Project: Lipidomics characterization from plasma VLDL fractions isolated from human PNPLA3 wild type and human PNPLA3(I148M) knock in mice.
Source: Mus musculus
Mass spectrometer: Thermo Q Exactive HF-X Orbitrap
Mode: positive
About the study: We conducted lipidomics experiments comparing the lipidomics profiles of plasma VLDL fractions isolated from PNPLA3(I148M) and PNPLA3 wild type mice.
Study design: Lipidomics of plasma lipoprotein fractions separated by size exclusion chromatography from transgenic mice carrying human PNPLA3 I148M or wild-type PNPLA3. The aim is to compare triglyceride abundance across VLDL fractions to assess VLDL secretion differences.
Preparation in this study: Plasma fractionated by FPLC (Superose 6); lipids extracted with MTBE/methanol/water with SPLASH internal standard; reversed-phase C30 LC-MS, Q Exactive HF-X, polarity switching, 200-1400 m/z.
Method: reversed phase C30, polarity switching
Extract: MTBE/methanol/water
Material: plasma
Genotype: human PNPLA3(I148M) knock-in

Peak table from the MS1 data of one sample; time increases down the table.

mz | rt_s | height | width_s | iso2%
339.2140 | 1035 | 1.1e5 | 14 | -
263.1867 | 1035 | 1.1e5 | 7 | -
1000.9028 | 1036 | 1.2e5 | 5 | -
452.3583 | 1037 | 1.8e5 | 32 | -
497.4246 | 1037 | 1.5e5 | 49 | -
248.1868 | 1037 | 1.4e5 | 18 | -
294.2277 | 1037 | 1.4e5 | 23 | -
281.1598 | 1037 | 1.2e5 | 13 | -
432.2806 | 1038 | 1.7e5 | 209 | -
261.2424 | 1038 | 1.3e5 | 20 | -
321.2643 | 1038 | 1.2e5 | 11 | -
689.6439 | 1038 | 1.1e5 | 6 | -
349.2346 | 1038 | 1.1e5 | 11 | -
365.1926 | 1038 | 1.1e5 | 13 | -
266.1476 | 1039 | 1.5e5 | 40 | -
209.1649 | 1039 | 1.3e5 | 56 | -
228.1170 | 1040 | 1.4e5 | 7 | -
277.2021 | 1040 | 1.2e5 | 7 | -
270.1560 | 1040 | 1.1e5 | 21 | -
784.6679 | 1042 | 1.7e5 | 4 | -
751.6328 | 1042 | 1.3e5 | 18 | -
577.5682 | 1043 | 3.0e5 | 141 | -
496.3853 | 1043 | 1.5e5 | 20 | -
268.1022 | 1043 | 1.5e5 | 46 | -
668.6172 | 1043 | 1.3e5 | 9 | -
256.0870 | 1043 | 1.3e5 | 76 | -
585.4776 | 1043 | 1.2e5 | 5 | -
356.9094 | 1043 | 1.2e5 | 16 | -
456.4203 | 1044 | 2.0e5 | 11 | -
287.1827 | 1044 | 1.0e5 | 8 | -
747.5239 | 1045 | 1.4e5 | 22 | -
295.2243 | 1045 | 1.3e5 | 33 | -
204.1240 | 1046 | 1.1e5 | 16 | -
337.1379 | 1046 | 1.1e5 | 20 | -
601.4720 | 1046 | 1.0e5 | 4 | -
413.3239 | 1047 | 1.3e5 | 24 | -
541.4512 | 1047 | 1.3e5 | 64 | -
212.1758 | 1047 | 1.2e5 | 35 | -
430.3643 | 1047 | 1.2e5 | 13 | -
242.0348 | 1047 | 1.2e5 | 21 | -
272.1857 | 1047 | 1.0e5 | 12 | -
407.3350 | 1048 | 1.1e5 | 10 | -
378.3213 | 1049 | 1.3e5 | 57 | -
210.0986 | 1049 | 1.2e5 | 16 | -
335.2191 | 1049 | 1.1e5 | 33 | -
228.1456 | 1049 | 1.1e5 | 33 | -
593.5984 | 1050 | 4.0e5 | 7 | -
615.5807 | 1050 | 3.1e5 | 6 | -
255.1450 | 1050 | 1.6e5 | 123 | -
689.6436 | 1050 | 1.2e5 | 14 | -
364.3058 | 1050 | 1.1e5 | 7 | -
353.2297 | 1050 | 1.1e5 | 20 | -
429.3189 | 1052 | 1.3e5 | 111 | -
263.1867 | 1052 | 1.1e5 | 11 | -
744.6733 | 1053 | 1.6e5 | 39 | -
281.2336 | 1053 | 1.3e5 | 41 | -
222.1714 | 1053 | 1.1e5 | 5 | -
766.6560 | 1054 | 4.6e5 | 11 | -
792.6717 | 1054 | 1.7e5 | 10 | -
761.6730 | 1054 | 1.1e5 | 6 | -
564.5363 | 1055 | 1.6e5 | 76 | -
337.1604 | 1055 | 1.4e5 | 24 | -
797.6272 | 1055 | 1.4e5 | 9 | -
220.9346 | 1055 | 1.3e5 | 108 | -
263.1494 | 1055 | 1.2e5 | 28 | -
667.6628 | 1055 | 1.2e5 | 11 | -
1000.9034 | 1055 | 1.1e5 | 16 | -
771.6119 | 1056 | 4.4e5 | 11 | -
522.5080 | 1057 | 1.5e5 | 132 | -
373.1832 | 1057 | 1.1e5 | 12 | -
309.1671 | 1058 | 1.1e5 | 9 | -
222.1349 | 1059 | 1.3e5 | 146 | -
243.0194 | 1059 | 1.2e5 | 14 | -
407.3349 | 1059 | 1.1e5 | 7 | -
956.8778 | 1060 | 2.0e5 | 5 | -
409.2550 | 1060 | 1.1e5 | 18 | -
1071.9403 | 1060 | 1.1e5 | 18 | -
919.8805 | 1061 | 1.7e5 | 7 | -
381.3405 | 1061 | 1.2e5 | 24 | -
235.1915 | 1061 | 1.1e5 | 10 | -
254.1692 | 1061 | 1.0e5 | 11 | -
266.2226 | 1062 | 1.1e5 | 10 | -
251.2230 | 1062 | 1.0e5 | 16 | -
748.5213 | 1062 | 1.5e5 | 35 | -
258.1562 | 1062 | 1.4e5 | 106 | -
275.1467 | 1062 | 1.2e5 | 7 | -
732.5474 | 1062 | 1.1e5 | 6 | -
217.1198 | 1062 | 1.1e5 | 28 | -
278.2690 | 1063 | 1.1e5 | 26 | -
264.1811 | 1063 | 1.1e5 | 34 | -
265.1324 | 1064 | 1.3e5 | 14 | -
360.3237 | 1064 | 1.2e5 | 15 | -
311.2078 | 1064 | 1.1e5 | 7 | -
476.3070 | 1064 | 1.1e5 | 15 | -
676.6032 | 1066 | 3.3e5 | 8 | -
503.4938 | 1066 | 1.5e5 | 86 | -
987.8466 | 1066 | 1.2e5 | 5 | -
337.1605 | 1066 | 1.1e5 | 26 | -
281.2335 | 1066 | 1.1e5 | 9 | -
965.8653 | 1068 | 1.5e5 | 6 | -
407.3352 | 1068 | 1.2e5 | 6 | -
335.2191 | 1068 | 1.2e5 | 17 | -
432.2384 | 1069 | 1.2e5 | 15 | -
341.1571 | 1069 | 1.2e5 | 11 | -
272.1856 | 1069 | 1.1e5 | 8 | -
366.1394 | 1069 | 1.1e5 | 7 | -
321.2398 | 1069 | 1.0e5 | 6 | -
287.1466 | 1069 | 1.9e5 | 229 | -
221.1013 | 1069 | 1.5e5 | 142 | -
278.1602 | 1069 | 1.4e5 | 8 | -
211.0928 | 1069 | 1.4e5 | 8 | -
240.1531 | 1069 | 1.4e5 | 62 | -
339.2140 | 1069 | 1.2e5 | 19 | -
1000.9029 | 1069 | 1.2e5 | 4 | -
341.1118 | 1069 | 1.2e5 | 11 | -
270.1558 | 1069 | 1.1e5 | 20 | -
497.4246 | 1069 | 1.1e5 | 14 | -
210.1602 | 1070 | 1.6e5 | 315 | -
321.2035 | 1070 | 1.5e5 | 15 | -
364.3055 | 1070 | 1.5e5 | 34 | -
667.6632 | 1070 | 1.1e5 | 6 | -
215.1755 | 1070 | 1.1e5 | 8 | -
201.1235 | 1072 | 1.4e5 | 6 | -
207.1493 | 1072 | 1.2e5 | 67 | -
222.1714 | 1072 | 1.0e5 | 9 | -
210.0985 | 1074 | 1.2e5 | 14 | -
261.1962 | 1076 | 1.3e5 | 39 | -
247.1045 | 1076 | 1.1e5 | 11 | -
212.1758 | 1076 | 1.1e5 | 17 | -
563.5336 | 1076 | 3.3e5 | 130 | -
395.3548 | 1076 | 3.2e5 | 407 | -
293.2087 | 1076 | 1.6e5 | 126 | -
790.5895 | 1076 | 1.3e5 | 11 | -
311.1447 | 1076 | 1.3e5 | 46 | -
340.3323 | 1076 | 1.3e5 | 92 | -
228.1169 | 1076 | 1.2e5 | 22 | -
801.4949 | 1076 | 1.1e5 | 16 | -
1055.9452 | 1077 | 4.0e5 | 6 | -
1026.9337 | 1077 | 2.1e5 | 5 | -
1052.9483 | 1077 | 1.5e5 | 4 | -
349.2346 | 1077 | 1.4e5 | 15 | -
309.1672 | 1077 | 1.3e5 | 15 | -
275.1468 | 1077 | 1.2e5 | 9 | -
506.5134 | 1077 | 1.1e5 | 9 | -
732.5479 | 1078 | 1.1e5 | 6 | -
297.1671 | 1079 | 1.6e5 | 133 | -
541.4510 | 1079 | 1.1e5 | 8 | -
648.6296 | 1080 | 3.6e5 | 6 | -
211.0925 | 1082 | 1.5e5 | 5 | -
204.1240 | 1082 | 1.4e5 | 19 | -
321.2397 | 1082 | 1.2e5 | 9 | -
378.3213 | 1082 | 1.2e5 | 10 | -
277.2021 | 1082 | 1.1e5 | 12 | -
272.1856 | 1082 | 1.1e5 | 13 | -
228.1456 | 1082 | 1.0e5 | 13 | -
266.1475 | 1083 | 1.3e5 | 10 | -
413.3239 | 1084 | 1.3e5 | 9 | -
278.1603 | 1084 | 1.1e5 | 4 | -
338.1079 | 1084 | 1.7e5 | 33 | -
341.1571 | 1084 | 1.3e5 | 20 | -
233.1536 | 1084 | 1.3e5 | 9 | -
321.2644 | 1085 | 1.4e5 | 16 | -
744.6743 | 1085 | 1.2e5 | 8 | -
373.1833 | 1085 | 1.1e5 | 9 | -
271.1765 | 1086 | 1.3e5 | 30 | -
281.1722 | 1087 | 1.4e5 | 147 | -
367.1707 | 1087 | 1.2e5 | 7 | -
240.1081 | 1087 | 1.1e5 | 18 | -
313.2351 | 1087 | 1.0e5 | 12 | -
962.8353 | 1087 | 1.0e5 | 7 | -
670.6333 | 1087 | 1.0e5 | 4 | -
293.1722 | 1088 | 1.5e5 | 182 | -
689.6435 | 1089 | 1.3e5 | 27 | -
286.2377 | 1089 | 1.2e5 | 18 | -
719.6468 | 1090 | 4.0e5 | 11 | -
270.1559 | 1090 | 1.3e5 | 11 | -
714.6886 | 1091 | 2.4e5 | 7 | -
302.2337 | 1091 | 1.0e5 | 37 | -
622.6140 | 1091 | 2.6e5 | 5 | -
203.1504 | 1091 | 1.5e5 | 57 | -
497.4245 | 1091 | 1.3e5 | 36 | -
437.1934 | 1092 | 1.5e5 | 55 | -
212.1758 | 1092 | 1.3e5 | 16 | -
248.1869 | 1092 | 1.2e5 | 44 | -
251.2230 | 1092 | 1.1e5 | 25 | -
406.2931 | 1092 | 1.1e5 | 7 | -
557.4458 | 1093 | 1.2e5 | 11 | -
390.2980 | 1094 | 1.3e5 | 36 | -
223.0700 | 1094 | 1.3e5 | 35 | -
249.1462 | 1094 | 1.1e5 | 13 | -
365.1924 | 1095 | 1.5e5 | 40 | -
592.5678 | 1095 | 1.3e5 | 20 | -
360.3237 | 1095 | 1.1e5 | 25 | -
814.7156 | 1095 | 1.1e5 | 4 | -
414.2698 | 1096 | 1.6e5 | 160 | -
392.2880 | 1096 | 1.3e5 | 55 | -
279.1439 | 1096 | 1.0e5 | 11 | -
533.5410 | 1097 | 4.1e5 | 141 | -
356.2853 | 1097 | 2.0e5 | 173 | -
333.2397 | 1097 | 1.5e5 | 42 | -
